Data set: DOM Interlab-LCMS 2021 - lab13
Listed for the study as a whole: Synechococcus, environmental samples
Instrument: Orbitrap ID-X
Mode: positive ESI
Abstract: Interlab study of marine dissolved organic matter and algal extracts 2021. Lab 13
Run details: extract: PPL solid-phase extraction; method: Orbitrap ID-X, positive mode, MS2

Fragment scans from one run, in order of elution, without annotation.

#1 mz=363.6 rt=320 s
<m_z>105.2 173.5 319.5 331.5 345.5 363.5 363.5 363.6 363.6 363.6</m_z>
<intensity>4 4 5 5 4 3 21 14 23 100</intensity>

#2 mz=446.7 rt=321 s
<m_z>87.1 89.1 103.1 133.2 177.3 393.5 411.5 429.7 446.7 446.7</m_z>
<intensity>28 60 100 52 15 14 20 61 27 22</intensity>

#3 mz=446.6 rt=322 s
<m_z>89.1 103.1 133.2 365.5 393.5 411.5 411.6 429.7 446.6 446.7</m_z>
<intensity>63 100 54 36 38 81 38 54 41 53</intensity>

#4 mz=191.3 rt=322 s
<m_z>91.1 106.1 131.2 132.2 133.2 149.2 191.3 191.3 191.3 191.4</m_z>
<intensity>32 29 96 54 54 51 27 100 36 37</intensity>

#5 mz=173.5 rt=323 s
<m_z>55.1 67.1 71.1 83.2 85.1 95.1 97.2 100.2 125.2 173.5</m_z>
<intensity>21 9 5 8 5 4 9 100 9 6</intensity>

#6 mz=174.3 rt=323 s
<m_z>55.1 83.2 97.2 100.2 125.2 157.3 174.2 174.3 174.3 174.3</m_z>
<intensity>22 7 10 100 8 3 2 6 5 14</intensity>

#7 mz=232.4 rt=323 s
<m_z>69.1 87.1 96.2 114.2 129.2 146.3 200.3 214.4 232.4 232.4</m_z>
<intensity>35 8 11 100 19 48 13 24 23 8</intensity>

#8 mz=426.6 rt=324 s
<m_z>333.4 347.5 365.5 375.5 375.5 379.5 393.5 393.5 411.5 411.6</m_z>
<intensity>30 53 54 46 56 30 100 73 79 46</intensity>

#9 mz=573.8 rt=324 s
<m_z>144.2 150.2 182.3 210.3 227.3 269.4 481.7 513.7 514.7 541.8</m_z>
<intensity>100 26 67 36 28 42 22 65 25 42</intensity>

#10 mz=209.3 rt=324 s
<m_z>81.1 95.1 109.2 111.2 149.2 151.2 173.5 191.3 209.3 209.3</m_z>
<intensity>18 99 10 7 15 100 9 8 8 6</intensity>

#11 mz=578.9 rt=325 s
<m_z>86.2 89.1 133.2 173.5 177.3 298.5 415.7 416.7 561.8 578.8</m_z>
<intensity>11 60 57 46 19 9 100 30 16 20</intensity>

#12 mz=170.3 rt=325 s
<m_z>55.1 79.1 83.2 97.2 107.2 124.2 125.2 135.2 142.3 170.3</m_z>
<intensity>100 40 57 59 54 37 52 25 25 53</intensity>

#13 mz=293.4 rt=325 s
<m_z>122.2 124.2 248.4 261.4 262.4 275.4 276.4 293.4 293.5 293.5</m_z>
<intensity>8 32 12 9 7 10 7 100 20 8</intensity>

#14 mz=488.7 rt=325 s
<m_z>327.6 393.5 407.5 435.6 435.6 453.6 453.6 488.7 488.7 488.8</m_z>
<intensity>44 39 47 72 60 100 72 48 62 39</intensity>

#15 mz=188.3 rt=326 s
<m_z>55.1 83.2 97.2 107.2 114.2 125.2 135.2 142.3 153.2 170.3</m_z>
<intensity>36 26 36 32 44 34 21 21 20 100</intensity>

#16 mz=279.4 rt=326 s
<m_z>72.2 120.2 149.2 219.3 247.4 248.4 266.4 279.4 279.4 279.4</m_z>
<intensity>100 20 6 14 8 6 8 39 15 27</intensity>

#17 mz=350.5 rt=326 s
<m_z>120.2 199.2 274.4 275.4 291.4 292.4 319.4 320.4 333.5 334.5</m_z>
<intensity>42 59 54 48 49 47 100 57 63 68</intensity>

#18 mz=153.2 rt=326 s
<m_z>57.1 67.1 79.1 93.2 95.1 107.2 125.2 125.2 135.2 153.2</m_z>
<intensity>30 33 85 68 82 81 42 67 43 100</intensity>

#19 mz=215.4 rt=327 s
<m_z>67.1 95.1 95.2 114.2 119.2 137.2 137.2 155.2 215.3 215.4</m_z>
<intensity>13 12 58 100 19 12 19 18 13 12</intensity>

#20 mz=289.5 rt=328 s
<m_z>69.1 84.1 86.2 116.2 144.2 146.3 184.3 212.3 272.4 289.5</m_z>
<intensity>6 35 100 4 15 78 4 10 14 15</intensity>

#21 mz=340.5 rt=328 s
<m_z>80.1 88.1 103.1 175.3 202.3 203.3 280.4 340.5 340.5 340.5</m_z>
<intensity>13 79 14 22 13 29 20 11 100 47</intensity>

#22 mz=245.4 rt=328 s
<m_z>55.1 72.2 86.2 121.2 146.3 149.2 185.3 245.4 245.4 245.4</m_z>
<intensity>8 100 36 1 53 1 3 4 2 5</intensity>

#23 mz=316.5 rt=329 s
<m_z>216.3 225.3 248.4 280.5 281.4 285.4 299.4 316.5 316.5 316.5</m_z>
<intensity>6 4 6 5 4 23 4 100 29 6</intensity>

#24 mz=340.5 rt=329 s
<m_z>80.1 88.1 175.3 202.3 203.3 280.4 322.4 340.5 340.5 340.5</m_z>
<intensity>10 55 13 12 24 19 9 13 100 70</intensity>

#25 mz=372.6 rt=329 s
<m_z>89.1 117.2 133.2 161.2 177.3 337.5 355.5 355.5 372.6 372.7</m_z>
<intensity>29 100 21 10 7 7 6 27 8 7</intensity>

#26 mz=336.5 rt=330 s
<m_z>277.4 305.4 305.5 318.4 318.5 319.4 336.5 336.5 336.6 336.6</m_z>
<intensity>4 7 4 5 4 4 11 14 100 4</intensity>

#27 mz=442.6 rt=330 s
<m_z>331.4 345.5 349.5 363.5 363.5 377.5 391.5 409.5 409.6 427.6</m_z>
<intensity>36 30 31 34 38 30 62 54 100 39</intensity>

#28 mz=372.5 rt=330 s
<m_z>89.1 117.2 133.2 161.2 177.3 337.5 355.5 355.5 372.6 372.7</m_z>
<intensity>26 100 23 12 5 6 4 29 10 5</intensity>

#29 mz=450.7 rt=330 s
<m_z>120.2 391.5 417.5 417.6 419.6 433.6 433.6 434.6 435.6 435.6</m_z>
<intensity>76 36 51 38 62 70 39 100 52 53</intensity>

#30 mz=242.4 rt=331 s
<m_z>122.2 138.2 150.2 164.3 166.3 192.3 210.3 210.3 224.4 242.4</m_z>
<intensity>32 24 41 22 24 26 19 38 100 94</intensity>

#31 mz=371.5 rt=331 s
<m_z>89.1 117.2 133.2 173.5 291.4 319.4 337.5 355.5 355.5 371.6</m_z>
<intensity>29 100 26 18 21 25 38 29 35 25</intensity>

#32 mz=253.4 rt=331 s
<m_z>165.3 175.2 193.3 193.4 236.4 253.3 253.4 253.4 253.4 253.4</m_z>
<intensity>24 28 43 20 23 27 27 29 24 100</intensity>

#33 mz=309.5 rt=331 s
<m_z>84.1 120.2 121.2 180.3 186.3 196.3 232.3 292.4 309.5 309.5</m_z>
<intensity>18 100 7 70 8 5 6 12 14 15</intensity>

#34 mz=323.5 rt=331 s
<m_z>84.1 116.2 120.2 144.2 176.3 291.4 306.4 323.4 323.5 323.5</m_z>
<intensity>13 27 94 30 100 13 15 14 48 47</intensity>

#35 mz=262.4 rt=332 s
<m_z>133.2 195.3 202.3 202.4 230.3 230.4 262.4 262.4 262.4 262.5</m_z>
<intensity>3 4 3 3 5 2 5 19 100 9</intensity>

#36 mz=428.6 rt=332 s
<m_z>347.5 365.5 375.5 375.5 393.5 393.5 411.5 411.6 411.7 428.6</m_z>
<intensity>44 58 49 56 100 85 86 41 59 47</intensity>

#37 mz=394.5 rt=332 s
<m_z>72.2 196.3 363.5 363.5 376.5 377.5 394.5 394.6 394.6 394.6</m_z>
<intensity>13 14 13 12 19 11 25 36 100 19</intensity>

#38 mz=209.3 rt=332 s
<m_z>91.1 93.2 105.2 121.2 121.2 131.2 135.2 149.2 167.3 191.3</m_z>
<intensity>5 13 7 8 22 5 5 100 26 40</intensity>

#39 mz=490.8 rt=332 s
<m_z>87.1 89.1 103.1 133.2 177.3 455.6 473.7 474.7 490.7 490.8</m_z>
<intensity>24 66 100 51 16 17 49 16 15 14</intensity>

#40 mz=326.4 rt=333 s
<m_z>80.1 95.2 161.3 175.3 203.3 280.4 326.4 326.5 326.5 326.6</m_z>
<intensity>16 15 16 17 16 92 16 100 24 20</intensity>

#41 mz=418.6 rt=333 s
<m_z>305.4 337.5 351.5 365.5 383.5 401.5 418.6 418.6 418.6 418.7</m_z>
<intensity>16 24 21 29 48 18 15 27 100 29</intensity>

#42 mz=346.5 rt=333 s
<m_z>251.3 265.4 283.4 293.4 311.4 311.5 329.4 346.5 346.5 346.6</m_z>
<intensity>6 6 4 4 11 4 5 12 71 100</intensity>

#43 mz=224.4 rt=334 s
<m_z>57.1 58.1 83.1 85.1 86.1 109.1 126.2 168.3 224.4 224.4</m_z>
<intensity>4 4 2 2 16 3 22 100 1 47</intensity>

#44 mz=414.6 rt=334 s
<m_z>319.4 333.5 347.5 351.5 361.5 379.5 379.5 397.5 397.5 414.6</m_z>
<intensity>28 48 29 36 66 61 100 41 66 37</intensity>

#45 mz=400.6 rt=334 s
<m_z>289.4 303.4 321.5 339.4 339.5 349.5 367.5 367.5 385.5 385.5</m_z>
<intensity>35 33 44 39 37 64 64 100 43 54</intensity>

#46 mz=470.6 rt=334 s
<m_z>389.5 417.5 417.6 435.6 435.6 435.8 453.6 453.6 453.8 470.7</m_z>
<intensity>22 28 31 49 48 37 32 26 100 47</intensity>

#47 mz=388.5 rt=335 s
<m_z>86.2 144.2 176.3 185.3 325.5 335.4 353.5 371.5 388.6 388.6</m_z>
<intensity>47 21 100 39 24 30 46 32 78 34</intensity>

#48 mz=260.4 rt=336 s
<m_z>71.1 99.1 114.2 146.2 158.3 201.3 260.4 260.4 260.4 260.5</m_z>
<intensity>2 100 1 2 1 9 3 12 30 8</intensity>

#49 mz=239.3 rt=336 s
<m_z>133.2 161.2 179.3 180.3 193.3 194.3 207.3 221.3 239.3 239.4</m_z>
<intensity>9 37 15 10 8 5 11 12 100 8</intensity>

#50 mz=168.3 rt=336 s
<m_z>58.1 81.2 83.1 84.1 86.1 109.1 126.2 127.2 168.3 168.3</m_z>
<intensity>20 7 6 6 43 13 42 9 100 8</intensity>

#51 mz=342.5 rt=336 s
<m_z>99.1 219.3 261.4 279.4 307.4 324.5 325.5 342.5 342.5 342.6</m_z>
<intensity>32 32 31 38 67 39 73 31 100 49</intensity>

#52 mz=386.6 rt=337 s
<m_z>103.1 117.2 161.2 323.4 333.5 351.5 351.5 369.5 386.5 386.6</m_z>
<intensity>36 100 13 9 9 12 15 11 7 10</intensity>

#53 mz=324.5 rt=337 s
<m_z>250.4 292.4 292.4 293.4 306.4 306.5 324.5 324.5 324.5 324.6</m_z>
<intensity>3 5 11 3 3 3 7 100 53 13</intensity>

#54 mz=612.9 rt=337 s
<m_z>111.2 124.2 125.2 142.2 184.3 185.3 196.3 216.3 271.4 612.9</m_z>
<intensity>6 14 12 20 100 6 5 11 6 15</intensity>

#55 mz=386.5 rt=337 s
<m_z>103.1 117.2 173.5 305.4 333.5 351.5 351.5 369.5 386.6 386.6</m_z>
<intensity>37 100 15 11 12 17 21 13 12 16</intensity>

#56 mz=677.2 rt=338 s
<m_z>168.3 173.5 209.4 224.4 225.4 322.6 435.8 436.8 453.8 454.8</m_z>
<intensity>23 24 4 93 10 7 25 11 100 29</intensity>

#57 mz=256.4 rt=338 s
<m_z>137.2 196.3 210.3 224.3 238.3 238.4 256.4 256.4 256.4 256.5</m_z>
<intensity>9 17 8 14 12 36 27 15 100 8</intensity>

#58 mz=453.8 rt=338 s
<m_z>114.2 209.4 226.4 228.4 322.6 323.6 340.6 435.8 436.8 453.8</m_z>
<intensity>11 16 6 6 25 4 4 48 11 100</intensity>

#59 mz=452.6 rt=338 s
<m_z>96.2 114.2 173.5 209.4 226.4 227.4 228.4 322.6 340.6 435.8</m_z>
<intensity>5 19 8 30 10 5 10 49 10 100</intensity>

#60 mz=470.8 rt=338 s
<m_z>114.2 209.4 228.4 322.6 323.6 435.6 435.8 436.8 453.8 454.8</m_z>
<intensity>4 7 3 14 3 4 36 11 100 32</intensity>

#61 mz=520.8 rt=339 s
<m_z>87.1 89.1 90.2 133.2 134.2 177.3 221.4 503.8 504.8 520.8</m_z>
<intensity>8 100 5 85 6 24 5 54 21 18</intensity>

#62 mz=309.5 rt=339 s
<m_z>102.2 120.2 175.3 180.3 200.3 249.4 260.3 277.4 309.5 309.5</m_z>
<intensity>40 100 20 94 21 48 20 32 49 44</intensity>

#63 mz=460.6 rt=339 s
<m_z>347.5 361.5 365.5 379.5 393.5 407.5 425.6 443.6 460.7 460.7</m_z>
<intensity>40 37 38 49 50 71 100 45 62 52</intensity>

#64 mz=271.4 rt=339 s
<m_z>98.2 119.2 151.2 193.3 207.3 211.4 239.3 271.4 271.4 271.4</m_z>
<intensity>100 10 9 17 10 52 10 25 15 47</intensity>

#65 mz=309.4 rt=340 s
<m_z>59.1 102.2 120.2 180.3 249.4 277.4 292.4 309.5 309.5 309.5</m_z>
<intensity>36 37 91 100 49 44 31 79 73 59</intensity>

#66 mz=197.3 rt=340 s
<m_z>55.1 79.1 81.2 109.2 123.2 137.2 137.2 179.3 197.3 197.4</m_z>
<intensity>10 7 21 11 9 100 10 8 12 10</intensity>

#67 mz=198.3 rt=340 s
<m_z>95.2 110.2 120.2 121.2 124.2 138.2 148.2 166.3 180.3 198.3</m_z>
<intensity>12 9 17 15 100 33 10 59 13 46</intensity>

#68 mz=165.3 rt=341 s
<m_z>67.1 91.1 93.2 95.2 105.2 119.2 121.2 123.2 147.2 165.3</m_z>
<intensity>13 12 9 52 11 37 11 100 37 34</intensity>

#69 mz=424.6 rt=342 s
<m_z>361.5 389.5 389.5 392.5 406.6 407.5 407.6 424.6 424.6 424.7</m_z>
<intensity>33 67 47 43 49 81 40 86 94 100</intensity>

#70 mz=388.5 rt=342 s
<m_z>72.2 86.2 144.2 176.3 185.3 325.5 353.5 388.6 388.6 388.6</m_z>
<intensity>21 37 26 100 29 18 33 18 46 25</intensity>

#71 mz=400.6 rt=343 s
<m_z>305.4 319.4 337.5 347.5 347.5 351.5 365.5 365.5 383.5 400.6</m_z>
<intensity>40 43 47 43 35 29 100 42 64 46</intensity>

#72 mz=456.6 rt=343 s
<m_z>345.4 363.5 377.5 395.5 405.5 405.6 409.5 423.5 423.6 441.6</m_z>
<intensity>31 38 38 42 51 61 35 100 77 55</intensity>

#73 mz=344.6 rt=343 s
<m_z>204.3 244.4 281.4 309.4 309.4 327.4 327.5 344.5 344.6 344.6</m_z>
<intensity>14 75 14 23 22 14 15 49 37 100</intensity>

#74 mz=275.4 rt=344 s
<m_z>122.2 161.3 173.5 204.3 213.3 215.3 230.3 275.4 275.4 275.5</m_z>
<intensity>11 10 10 13 12 13 27 14 100 34</intensity>

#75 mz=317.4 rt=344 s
<m_z>112.1 140.2 172.2 200.2 228.3 257.3 285.3 317.4 317.5 317.5</m_z>
<intensity>16 52 44 100 19 55 11 7 11 5</intensity>

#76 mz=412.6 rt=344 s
<m_z>331.4 349.5 359.5 377.5 377.5 394.5 395.5 412.6 412.6 412.6</m_z>
<intensity>43 48 46 89 48 42 100 97 58 89</intensity>

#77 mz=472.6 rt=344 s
<m_z>359.5 377.5 391.5 405.5 409.6 419.5 419.6 437.6 437.6 455.6</m_z>
<intensity>36 38 52 44 31 65 40 100 47 56</intensity>

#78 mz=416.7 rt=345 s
<m_z>89.1 117.2 133.2 161.2 363.5 381.5 381.5 399.6 416.6 416.7</m_z>
<intensity>32 100 24 10 8 8 8 28 7 12</intensity>

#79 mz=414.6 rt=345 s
<m_z>301.4 319.4 333.5 351.5 361.5 379.5 379.5 397.5 414.6 414.6</m_z>
<intensity>30 35 37 35 53 36 100 55 33 33</intensity>

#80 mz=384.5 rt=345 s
<m_z>89.1 103.1 289.4 303.4 321.5 331.4 349.5 367.5 384.5 384.6</m_z>
<intensity>38 53 48 47 49 41 100 93 47 83</intensity>

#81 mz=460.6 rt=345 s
<m_z>347.5 365.5 379.5 393.5 407.5 425.6 425.6 443.6 460.7 460.7</m_z>
<intensity>44 34 42 36 66 100 37 42 52 41</intensity>

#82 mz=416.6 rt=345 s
<m_z>89.1 117.2 133.2 161.2 381.5 381.5 399.5 399.6 416.6 416.7</m_z>
<intensity>27 100 25 12 18 13 11 30 12 16</intensity>

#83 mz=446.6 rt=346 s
<m_z>365.5 379.5 383.5 393.5 393.5 411.5 411.6 446.6 446.7 446.7</m_z>
<intensity>53 42 39 49 49 100 51 38 60 87</intensity>

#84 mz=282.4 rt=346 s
<m_z>93.2 121.2 127.2 219.4 247.4 265.4 282.4 282.4 282.5 282.5</m_z>
<intensity>14 33 18 22 12 100 9 25 25 21</intensity>

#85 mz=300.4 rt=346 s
<m_z>195.3 237.3 240.4 264.5 265.4 268.4 283.4 300.4 300.5 300.5</m_z>
<intensity>21 20 37 21 28 40 23 27 66 100</intensity>

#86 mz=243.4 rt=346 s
<m_z>105.2 119.2 147.2 161.3 165.3 179.3 183.3 207.3 225.3 243.4</m_z>
<intensity>24 57 25 48 45 92 100 30 22 70</intensity>

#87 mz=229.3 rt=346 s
<m_z>55.1 79.1 105.2 109.2 123.2 137.2 151.2 169.3 179.2 197.3</m_z>
<intensity>14 13 17 15 29 32 86 100 23 23</intensity>

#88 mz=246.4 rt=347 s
<m_z>79.1 123.2 137.2 151.2 169.3 179.2 186.3 197.3 215.3 246.4</m_z>
<intensity>7 14 18 52 100 20 7 67 14 10</intensity>

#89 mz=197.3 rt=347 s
<m_z>55.1 79.1 81.2 107.2 109.2 123.2 137.2 151.2 169.3 179.2</m_z>
<intensity>44 37 23 24 35 44 66 100 52 27</intensity>

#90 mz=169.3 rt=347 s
<m_z>55.1 79.1 81.2 95.1 95.2 105.2 109.2 123.2 124.2 151.2</m_z>
<intensity>100 80 27 35 24 31 47 39 62 45</intensity>

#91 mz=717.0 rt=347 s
<m_z>144.2 150.2 173.5 182.3 210.3 255.4 269.4 656.9 685.0 717.0</m_z>
<intensity>100 26 52 63 32 30 44 33 49 35</intensity>

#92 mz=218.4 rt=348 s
<m_z>95.2 97.2 113.2 115.2 155.3 173.2 173.5 201.3 218.4 218.4</m_z>
<intensity>13 41 19 7 100 6 5 12 5 16</intensity>

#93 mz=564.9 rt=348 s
<m_z>87.1 89.1 90.2 131.2 133.2 177.3 221.4 547.9 548.9 564.9</m_z>
<intensity>9 100 6 5 85 24 6 52 25 23</intensity>

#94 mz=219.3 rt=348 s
<m_z>131.2 156.3 159.2 173.1 201.1 219.3 219.3 219.4 219.4 219.4</m_z>
<intensity>9 22 12 9 100 13 15 10 9 9</intensity>

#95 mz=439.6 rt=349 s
<m_z>377.5 387.5 405.5 405.6 421.6 422.6 423.5 423.6 439.6 439.6</m_z>
<intensity>25 25 44 51 26 39 28 34 47 100</intensity>

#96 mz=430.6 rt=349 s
<m_z>103.1 117.2 335.4 349.5 363.5 367.5 377.5 395.5 413.6 430.7</m_z>
<intensity>50 100 23 24 23 22 33 58 31 31</intensity>

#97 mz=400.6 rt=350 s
<m_z>305.4 319.4 337.5 347.5 351.5 365.5 365.5 383.5 400.6 400.6</m_z>
<intensity>41 40 51 51 37 100 49 60 39 49</intensity>

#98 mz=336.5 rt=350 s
<m_z>272.5 277.4 305.4 305.5 318.5 319.4 336.5 336.5 336.6 336.6</m_z>
<intensity>2 2 2 2 6 2 4 4 100 14</intensity>

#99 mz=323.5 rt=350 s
<m_z>84.1 120.2 121.2 121.2 144.2 180.3 186.3 246.4 306.4 323.5</m_z>
<intensity>24 100 8 5 8 72 5 6 7 11</intensity>

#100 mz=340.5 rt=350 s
<m_z>80.1 88.1 95.2 161.3 166.3 202.3 220.4 262.4 280.4 340.5</m_z>
<intensity>18 27 13 9 9 13 11 13 65 100</intensity>

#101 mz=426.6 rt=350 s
<m_z>103.1 331.4 345.5 363.5 373.5 391.5 409.6 426.6 426.6 426.7</m_z>
<intensity>24 14 18 19 18 42 39 34 23 100</intensity>

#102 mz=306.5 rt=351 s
<m_z>149.2 166.3 206.3 246.4 275.4 306.4 306.5 306.5 306.5 306.5</m_z>
<intensity>34 13 40 8 7 16 5 33 100 28</intensity>

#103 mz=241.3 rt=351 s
<m_z>111.2 121.2 135.2 149.2 163.2 167.2 181.3 201.1 209.3 223.3</m_z>
<intensity>42 55 65 80 100 52 60 64 44 66</intensity>

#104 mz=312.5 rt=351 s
<m_z>59.1 101.2 103.2 117.2 161.2 295.4 312.5 312.5 312.5 312.5</m_z>
<intensity>24 11 4 100 4 3 5 4 6 18</intensity>

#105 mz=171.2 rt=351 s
<m_z>55.1 55.1 67.1 72.1 83.1 111.2 139.2 143.2 153.2 171.3</m_z>
<intensity>10 4 6 3 23 100 2 5 3 4</intensity>

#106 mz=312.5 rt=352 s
<m_z>59.1 101.2 117.2 161.2 234.3 295.4 312.5 312.5 312.5 312.5</m_z>
<intensity>21 14 100 5 5 5 8 7 8 33</intensity>

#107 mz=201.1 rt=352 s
<m_z>81.2 95.2 123.2 151.2 173.1 201.1 201.3 201.3 201.3 201.3</m_z>
<intensity>13 23 35 23 23 100 18 14 11 34</intensity>

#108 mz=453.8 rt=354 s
<m_z>100.2 209.4 210.4 326.6 336.6 419.5 435.8 436.8 453.6 453.8</m_z>
<intensity>10 16 15 6 7 7 25 6 5 100</intensity>

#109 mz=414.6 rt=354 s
<m_z>319.4 333.5 347.5 351.5 361.5 365.5 379.5 379.5 397.5 414.6</m_z>
<intensity>38 44 38 36 52 37 33 100 54 35</intensity>

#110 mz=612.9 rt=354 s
<m_z>110.2 124.2 125.2 142.2 166.3 170.2 184.3 185.3 216.3 612.9</m_z>
<intensity>5 12 13 24 3 8 100 10 8 3</intensity>

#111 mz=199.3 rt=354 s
<m_z>55.1 74.2 83.2 93.2 111.2 111.2 115.2 121.2 139.2 167.2</m_z>
<intensity>10 4 6 8 10 18 4 8 100 57</intensity>

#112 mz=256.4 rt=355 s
<m_z>58.1 93.2 107.2 133.2 168.3 196.3 224.3 238.4 256.4 256.4</m_z>
<intensity>9 8 9 8 8 25 11 9 7 100</intensity>

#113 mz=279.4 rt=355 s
<m_z>72.2 120.2 149.2 180.3 219.3 262.4 279.4 279.4 279.4 279.5</m_z>
<intensity>93 87 12 84 39 15 100 90 21 21</intensity>

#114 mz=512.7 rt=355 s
<m_z>401.5 419.5 433.6 447.6 461.6 461.6 479.6 479.7 480.6 497.7</m_z>
<intensity>45 46 50 53 71 59 100 68 62 58</intensity>

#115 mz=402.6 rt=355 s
<m_z>155.2 213.3 231.3 307.4 321.5 349.5 367.5 367.5 385.5 402.6</m_z>
<intensity>50 46 88 39 43 56 40 100 54 82</intensity>

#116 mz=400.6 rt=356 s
<m_z>305.4 319.4 337.5 347.5 351.5 365.5 365.5 383.5 400.6 400.6</m_z>
<intensity>44 44 53 43 36 100 56 67 37 39</intensity>

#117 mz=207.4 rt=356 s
<m_z>57.1 59.1 73.1 85.0 109.2 131.2 179.3 190.3 207.3 207.3</m_z>
<intensity>8 32 100 3 6 4 13 5 8 4</intensity>

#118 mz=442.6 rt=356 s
<m_z>331.4 349.5 363.5 377.5 381.5 391.5 395.5 409.5 409.6 427.6</m_z>
<intensity>31 33 38 35 28 56 30 33 100 52</intensity>
